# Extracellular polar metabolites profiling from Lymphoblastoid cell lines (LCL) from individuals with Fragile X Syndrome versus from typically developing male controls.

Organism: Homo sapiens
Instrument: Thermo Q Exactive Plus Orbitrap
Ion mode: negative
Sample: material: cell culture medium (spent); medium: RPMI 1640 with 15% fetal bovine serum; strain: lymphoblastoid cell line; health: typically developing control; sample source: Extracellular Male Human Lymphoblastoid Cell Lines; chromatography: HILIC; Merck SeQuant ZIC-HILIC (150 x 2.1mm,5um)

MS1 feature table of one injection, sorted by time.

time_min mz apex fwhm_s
8.38 183.986 1.8e5 14
8.38 131.051 1.4e5 11
8.38 335.031 1.0e5 8
8.38 313.101 8.8e4 13
8.38 221.154 6.0e4 17
8.38 472.065 5.2e4 10
8.38 349.095 5.1e4 12
8.38 292.133 4.7e4 4
8.38 257.115 4.6e4 4
8.38 453.099 1.3e5 10
8.38 255.114 6.3e4 13
8.38 481.100 5.5e4 13
8.40 244.987 4.5e5 14
8.40 108.019 4.1e5 7
8.40 107.024 4.1e5 7
8.40 97.039 4.0e5 24
8.40 101.932 3.1e5 16
8.40 132.922 2.8e5 17
8.40 188.056 2.4e5 7
8.40 119.024 2.1e5 7
8.40 138.066 2.1e5 9
8.40 158.046 2.1e5 7
8.40 152.045 1.7e5 6
8.40 184.062 1.7e5 7
8.40 168.014 1.6e5 17
8.40 98.938 1.5e5 14
8.40 138.030 1.5e5 6
8.40 201.077 1.4e5 6
8.40 119.060 1.2e5 7
8.40 208.984 1.1e5 8
8.40 357.048 9.1e4 19
8.40 201.996 8.7e4 10
8.40 342.035 7.3e4 16
8.40 224.094 6.8e4 7
8.40 278.043 6.0e4 13
8.40 288.109 5.4e4 4
8.40 446.156 5.1e4 10
8.40 238.084 4.7e4 4
8.42 452.096 4.9e5 12
8.42 120.055 4.8e5 9
8.42 163.061 4.8e5 7
8.42 171.067 4.8e5 9
8.42 159.067 4.7e5 9
8.42 105.045 4.3e5 9
8.42 130.040 4.2e5 9
8.42 186.078 4.1e5 9
8.42 150.066 3.7e5 9
8.42 99.044 3.6e5 28
8.42 111.019 3.2e5 13
8.42 172.062 2.8e5 7
8.42 162.066 2.8e5 9
8.42 189.077 2.7e5 14
8.42 116.920 2.6e5 13
8.42 145.044 2.5e5 8
8.42 144.056 2.4e5 7
8.42 187.062 2.4e5 9
8.42 202.073 2.3e5 9
8.42 145.118 2.1e5 7
8.42 173.046 2.0e5 9
8.42 146.035 1.9e5 9
8.42 190.073 1.9e5 6
8.42 160.051 1.9e5 9
8.42 333.035 1.7e5 10
8.42 213.089 1.7e5 6
8.42 210.078 1.7e5 7
8.42 164.045 1.7e5 7
8.42 166.061 1.6e5 6
8.42 173.056 1.5e5 33
8.42 128.029 1.5e5 7
8.42 146.071 1.5e5 7
8.42 99.948 1.4e5 10
8.42 214.073 1.4e5 7
8.42 479.104 1.4e5 12
8.42 151.050 1.3e5 6
8.42 200.093 1.3e5 6
8.42 126.055 1.3e5 28
8.42 211.073 1.2e5 6
8.42 134.071 1.2e5 9
8.42 108.055 1.2e5 9
8.42 139.050 1.2e5 9
8.42 188.103 1.1e5 11
8.42 191.056 1.0e5 6
8.42 178.061 9.8e4 6
8.42 272.078 9.5e4 18
8.42 156.056 9.4e4 7
8.42 361.007 9.3e4 10
8.42 164.082 9.0e4 4
8.42 158.071 8.6e4 6
8.42 480.103 8.6e4 14
8.42 102.931 8.5e4 11
8.42 169.051 8.0e4 6
8.42 319.027 7.0e4 15
8.42 206.971 6.8e4 10
8.42 267.100 5.9e4 4
8.42 466.124 5.6e4 11
8.42 115.050 5.5e4 10
8.42 368.929 5.4e4 4
8.43 613.206 5.9e4 9
8.43 647.156 4.9e4 10
8.45 230.039 4.7e5 10
8.45 95.979 3.7e5 109
8.45 96.008 3.4e5 41
8.45 487.179 1.3e5 14
8.45 132.899 1.3e5 24
8.45 187.097 1.2e5 23
8.45 212.094 1.0e5 6
8.45 182.046 9.2e4 10
8.45 117.918 7.3e4 10
8.45 241.084 7.2e4 8
8.45 112.003 6.3e4 16
8.45 282.111 5.9e4 4
8.45 224.056 5.8e4 13
8.45 265.020 5.8e4 10
8.45 222.078 5.2e4 4
8.45 169.970 5.1e4 9
8.45 238.072 4.6e4 20
8.45 260.971 1.0e5 14
8.47 293.099 4.7e5 13
8.47 168.970 4.2e5 13
8.47 253.987 3.3e5 19
8.47 204.976 1.6e5 14
8.47 445.154 1.5e5 9
8.47 74.992 1.3e5 28
8.47 191.986 1.3e5 20
8.47 132.042 1.0e5 14
8.47 243.062 8.6e4 13
8.47 117.054 8.3e4 11
8.47 213.185 7.3e4 21
8.47 265.083 5.9e4 16
8.47 465.089 4.6e4 10
8.47 467.149 1.0e5 10
8.49 216.023 3.5e5 10
8.49 186.981 1.6e5 14
8.49 109.076 6.8e4 11
8.49 230.971 5.5e4 7
8.49 319.019 4.8e4 11
8.50 285.082 3.3e5 7
8.50 431.138 5.8e4 7
8.52 153.027 1.3e5 11
8.52 88.003 7.4e4 13
8.54 146.965 2.0e5 11
8.54 214.073 9.9e4 6
8.54 473.163 8.7e4 9
8.54 212.094 7.7e4 6
8.54 96.984 7.0e4 17
8.54 96.055 6.3e4 7
8.54 204.088 5.5e4 6
8.54 191.093 5.0e4 6
8.54 113.060 4.8e4 10
8.54 171.025 4.8e4 9
8.54 115.050 4.8e4 11
8.56 324.094 2.2e5 16
8.56 178.050 5.6e4 11
8.56 158.126 5.4e4 16
8.56 322.063 4.7e4 6
8.57 300.081 8.6e4 7
8.57 310.077 5.0e4 10
8.59 404.105 1.3e5 13
8.59 314.097 9.3e4 7
8.59 172.957 6.6e4 7
8.59 92.928 6.2e4 10
8.61 165.018 7.1e4 34
8.62 231.023 1.6e5 9
8.64 146.038 1.6e5 10
8.64 85.998 1.4e5 20
8.64 176.071 7.3e4 9
8.66 286.060 2.2e5 14
8.66 74.992 1.8e5 26
8.66 359.045 1.5e5 14
8.66 257.034 9.5e4 12
8.66 141.959 8.5e4 9
8.66 540.038 6.2e4 11
8.67 394.134 9.2e4 10
8.68 247.969 1.6e5 13
8.68 371.001 1.6e5 11
8.68 382.101 1.4e5 10
8.68 145.988 1.1e5 6
8.68 155.035 9.0e4 4
8.68 506.086 8.4e4 11
8.68 110.071 8.4e4 16
8.68 203.960 6.2e4 10
8.68 338.067 6.0e4 12
8.68 246.099 5.0e4 4
8.71 99.924 4.8e5 13
8.71 96.976 2.4e5 29
8.71 186.025 1.7e5 14
8.71 170.996 1.1e5 20
8.71 128.029 1.0e5 6
8.71 78.958 8.4e4 11
8.71 350.016 8.2e4 11
8.71 135.970 8.0e4 91
8.71 236.056 6.8e4 19
8.71 292.085 5.3e4 10
8.71 432.924 5.3e4 14
8.71 140.071 5.1e4 16
8.71 270.989 5.0e4 6
8.71 488.163 1.6e5 13
8.71 254.067 1.3e5 15
8.71 372.996 5.2e4 13
8.73 246.970 4.4e5 13
